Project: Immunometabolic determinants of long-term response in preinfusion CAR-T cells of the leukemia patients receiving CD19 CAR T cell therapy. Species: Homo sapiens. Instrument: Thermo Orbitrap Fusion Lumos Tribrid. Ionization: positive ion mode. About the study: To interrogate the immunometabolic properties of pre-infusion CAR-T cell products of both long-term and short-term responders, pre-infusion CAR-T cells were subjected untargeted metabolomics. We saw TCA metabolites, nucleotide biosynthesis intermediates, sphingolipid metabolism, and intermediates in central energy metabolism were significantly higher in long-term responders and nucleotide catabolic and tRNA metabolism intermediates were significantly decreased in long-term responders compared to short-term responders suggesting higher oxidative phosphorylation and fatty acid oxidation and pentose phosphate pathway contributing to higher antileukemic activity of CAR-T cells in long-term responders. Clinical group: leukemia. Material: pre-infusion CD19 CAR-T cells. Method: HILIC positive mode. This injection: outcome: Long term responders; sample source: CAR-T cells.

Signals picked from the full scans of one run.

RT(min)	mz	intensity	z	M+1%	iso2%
12.13	126.1025	2.5e5	-	-	-
12.13	128.1182	2.3e5	-	-	-
12.13	112.0869	1.2e5	-	-	-
12.18	96.0443	3.2e5	1	9	-
12.19	87.0916	4.9e5	-	-	-
12.23	83.0603	6.0e5	-	-	-
12.24	126.1026	2.0e5	-	-	-
12.26	74.0964	6.0e5	-	-	-
12.29	179.0927	1.5e5	-	-	-
12.29	163.0977	1.3e5	-	-	-
12.29	197.1033	1.1e5	-	-	-
12.31	83.0603	7.0e5	-	-	-
12.31	127.0866	4.4e5	-	-	-
12.34	74.0964	6.4e5	-	-	-
12.36	128.1182	1.8e5	-	-	-
12.36	112.0869	1.6e5	-	-	-
12.40	101.0709	5.5e5	-	-	-
12.40	126.1026	2.2e5	-	-	-
12.40	122.0713	2.1e5	-	-	-
12.40	119.0815	1.1e5	-	-	-
12.40	86.0838	1.1e5	-	-	-
12.41	83.0603	8.6e5	1	5	-
12.41	140.0818	4.0e5	-	-	-
12.41	110.0712	2.8e5	-	-	-
12.50	131.1178	8.6e5	-	-	-
12.50	74.0964	7.1e5	1	5	-
12.50	107.9667	1.0e5	-	-	-
12.52	124.0869	4.1e5	-	-	-
12.52	85.0760	3.9e5	-	-	-
12.59	124.0869	6.8e5	-	-	-
12.59	98.0712	3.9e5	-	-	-
12.60	131.1178	7.9e5	-	-	-
12.61	85.0760	7.1e5	-	-	-
12.61	74.0964	6.9e5	-	-	-
12.61	83.0603	6.3e5	1	5	-
12.70	74.0964	6.9e5	-	-	-
12.71	98.0711	5.3e5	-	-	-
12.73	341.1575	1.7e5	-	-	-
12.73	374.3032	1.2e5	-	-	-
12.73	178.2840	1.2e5	-	-	-
12.73	355.1737	1.2e5	-	-	-
12.73	369.1892	1.1e5	-	-	-
12.73	436.3397	1.1e5	-	-	-
12.73	425.2150	1.1e5	-	-	-
12.73	367.1731	1.0e5	-	-	-
12.73	397.1835	9.9e4	-	-	-
12.73	266.1730	9.7e4	-	-	-
12.73	270.2428	9.6e4	-	-	-
12.73	399.1993	9.6e4	-	-	-
12.73	550.6289	9.5e4	-	-	-
12.74	131.1178	7.8e5	-	-	-
12.76	123.0553	8.0e5	-	-	-
12.76	74.0964	7.2e5	-	-	-
12.79	113.0709	6.0e5	-	-	-
12.79	125.0903	3.6e5	-	-	-
12.80	115.0865	5.2e5	-	-	-
12.80	97.0760	3.6e5	-	-	-
12.80	163.0978	2.9e5	-	-	-
12.82	131.1178	9.0e5	-	-	-
12.82	100.0756	4.6e5	-	-	-
12.83	124.0523	9.2e5	-	-	-
12.88	81.0446	7.4e5	-	-	-
12.89	140.0818	7.4e5	-	-	-
12.89	115.0865	5.5e5	-	-	-
12.89	86.0838	2.3e5	-	-	-
12.89	123.0553	7.8e5	-	-	-
12.90	124.0523	9.3e5	-	-	-
12.90	190.1087	9.3e4	-	-	-
12.91	127.0865	3.9e5	-	-	-
12.92	74.0964	7.0e5	-	-	-
12.95	131.1178	8.3e5	-	-	-
12.99	124.0523	9.6e5	-	-	-
13.00	74.0964	7.9e5	-	-	-
13.04	197.1034	9.2e4	-	-	-
13.05	131.1178	9.0e5	-	-	-
13.06	101.0709	9.8e5	-	-	-
13.06	138.1025	1.6e5	-	-	-
13.06	96.0681	1.4e5	-	-	-
13.06	181.1085	1.0e5	-	-	-
13.06	165.0770	9.8e4	-	-	-
13.06	192.1244	9.3e4	-	-	-
13.08	123.0553	7.5e5	-	-	-
13.13	99.0552	9.2e5	-	-	-
13.13	96.0681	9.5e4	-	-	-
13.14	131.1178	8.5e5	-	-	-
13.14	74.0964	8.4e5	-	-	-
13.14	123.0553	7.5e5	-	-	-
13.15	124.0523	8.5e5	-	-	-
13.15	115.0865	5.8e5	-	-	-
13.17	178.2835	9.6e4	-	-	-
13.20	131.1178	9.0e5	-	-	-
13.21	115.0865	6.1e5	-	-	-
13.28	124.0523	8.1e5	-	-	-
13.35	165.0770	1.1e5	-	-	-
13.35	154.0975	1.0e5	-	-	-
13.36	123.0553	8.1e5	1	9	-
13.38	131.1178	8.7e5	-	-	-
13.40	124.0523	8.4e5	-	-	-
13.42	97.0759	5.5e5	-	-	-
13.42	190.1087	1.2e5	-	-	-
